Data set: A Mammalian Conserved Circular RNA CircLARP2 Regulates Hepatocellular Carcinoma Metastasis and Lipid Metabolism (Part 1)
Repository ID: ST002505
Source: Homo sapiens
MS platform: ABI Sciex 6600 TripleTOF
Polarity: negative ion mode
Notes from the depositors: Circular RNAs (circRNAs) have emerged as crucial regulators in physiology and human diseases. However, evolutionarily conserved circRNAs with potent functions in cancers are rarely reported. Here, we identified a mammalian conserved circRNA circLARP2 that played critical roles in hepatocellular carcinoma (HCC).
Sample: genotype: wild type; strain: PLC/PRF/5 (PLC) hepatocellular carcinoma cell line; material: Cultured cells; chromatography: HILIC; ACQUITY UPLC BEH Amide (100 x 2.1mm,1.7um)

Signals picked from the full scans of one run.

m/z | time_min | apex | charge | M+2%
316.186 | 4.12 | 4.3e3 | 1 | -
342.167 | 4.12 | 1.9e3 | - | -
319.112 | 4.12 | 1.6e3 | - | -
360.176 | 4.12 | 1.3e3 | - | -
318.102 | 4.13 | 8.0e3 | - | -
390.143 | 4.13 | 6.4e3 | 1 | -
261.041 | 4.13 | 5.5e3 | - | -
263.040 | 4.13 | 2.4e3 | - | -
462.154 | 4.13 | 1.9e3 | 1 | -
285.094 | 4.13 | 1.7e3 | - | -
288.059 | 4.13 | 1.7e3 | - | -
503.090 | 4.13 | 1.6e3 | - | -
118.065 | 4.13 | 1.2e3 | - | -
142.067 | 4.14 | 8.7e3 | - | -
103.055 | 4.14 | 5.2e3 | 1 | -
376.135 | 4.14 | 4.9e3 | - | -
430.155 | 4.14 | 4.6e3 | - | -
255.261 | 4.14 | 4.1e3 | - | -
72.009 | 4.14 | 3.6e3 | - | -
163.563 | 4.14 | 3.4e3 | - | -
410.133 | 4.14 | 1.8e3 | - | -
202.454 | 4.14 | 1.6e3 | - | -
138.019 | 4.14 | 1.5e3 | - | -
120.038 | 4.14 | 1.2e3 | - | -
101.027 | 4.14 | 1.1e3 | - | -
282.055 | 4.14 | 1.1e3 | - | -
283.078 | 4.15 | 9.2e3 | - | -
159.093 | 4.15 | 8.9e3 | 1 | -
251.103 | 4.15 | 5.4e3 | - | -
431.151 | 4.15 | 5.1e3 | - | -
245.116 | 4.15 | 4.2e3 | - | -
260.061 | 4.15 | 3.3e3 | - | -
247.067 | 4.15 | 2.2e3 | - | -
285.083 | 4.15 | 1.5e3 | - | -
215.102 | 4.15 | 1.5e3 | - | -
323.124 | 4.15 | 1.4e3 | - | -
116.930 | 4.15 | 1.4e3 | - | -
671.208 | 4.15 | 1.2e3 | - | -
347.114 | 4.16 | 6.3e3 | - | -
245.113 | 4.16 | 5.3e3 | - | -
217.007 | 4.16 | 2.9e3 | - | -
275.051 | 4.16 | 2.3e3 | - | -
330.100 | 4.16 | 1.6e3 | - | -
350.119 | 4.16 | 1.1e3 | - | -
407.136 | 4.17 | 9.8e3 | - | -
416.146 | 4.17 | 8.0e3 | - | -
403.134 | 4.17 | 6.3e3 | - | -
102.056 | 4.17 | 5.1e3 | - | -
280.102 | 4.17 | 1.9e3 | - | -
402.142 | 4.17 | 1.5e3 | - | -
687.175 | 4.17 | 1.1e3 | - | -
74.025 | 4.17 | 1.1e3 | - | -
291.098 | 4.17 | 1.1e3 | - | -
277.017 | 4.18 | 3.3e3 | - | -
383.147 | 4.18 | 2.1e3 | - | -
279.015 | 4.18 | 1.8e3 | - | -
170.057 | 4.18 | 1.7e3 | - | -
158.061 | 4.18 | 1.6e3 | - | -
117.018 | 4.18 | 1.4e3 | - | -
338.106 | 4.18 | 1.3e3 | - | -
131.033 | 4.18 | 1.2e3 | - | -
202.072 | 4.20 | 9.0e3 | - | -
160.062 | 4.20 | 6.6e3 | - | -
353.104 | 4.20 | 6.4e3 | - | -
483.085 | 4.20 | 4.1e3 | - | -
433.122 | 4.20 | 3.4e3 | - | -
100.038 | 4.20 | 2.7e3 | - | -
140.034 | 4.20 | 2.4e3 | - | -
521.048 | 4.20 | 1.8e3 | - | -
149.047 | 4.20 | 1.5e3 | - | -
249.089 | 4.20 | 1.5e3 | - | -
292.059 | 4.21 | 7.2e3 | - | -
131.054 | 4.21 | 5.1e3 | - | -
486.294 | 4.21 | 3.6e3 | - | -
575.172 | 4.21 | 3.4e3 | - | -
186.056 | 4.21 | 3.0e3 | - | -
132.012 | 4.21 | 2.0e3 | - | -
332.083 | 4.21 | 1.8e3 | - | -
276.085 | 4.21 | 1.7e3 | - | -
238.005 | 4.21 | 1.6e3 | - | -
219.399 | 4.21 | 1.5e3 | - | -
219.175 | 4.21 | 1.2e3 | - | -
410.086 | 4.22 | 9.5e3 | - | -
129.687 | 4.22 | 7.5e3 | - | -
502.174 | 4.22 | 6.5e3 | - | -
356.159 | 4.22 | 5.4e3 | - | -
242.104 | 4.22 | 3.3e3 | - | -
444.068 | 4.22 | 3.2e3 | - | -
744.213 | 4.22 | 2.6e3 | - | -
430.222 | 4.22 | 2.1e3 | - | -
412.083 | 4.22 | 2.1e3 | - | -
536.157 | 4.22 | 1.9e3 | - | -
375.131 | 4.22 | 1.5e3 | - | -
161.044 | 4.23 | 4.4e3 | - | -
204.019 | 4.23 | 4.1e3 | - | -
143.033 | 4.23 | 2.0e3 | - | -
242.045 | 4.23 | 1.9e3 | - | -
543.185 | 4.23 | 1.8e3 | - | -
640.093 | 4.23 | 1.6e3 | - | -
542.123 | 4.23 | 1.6e3 | - | -
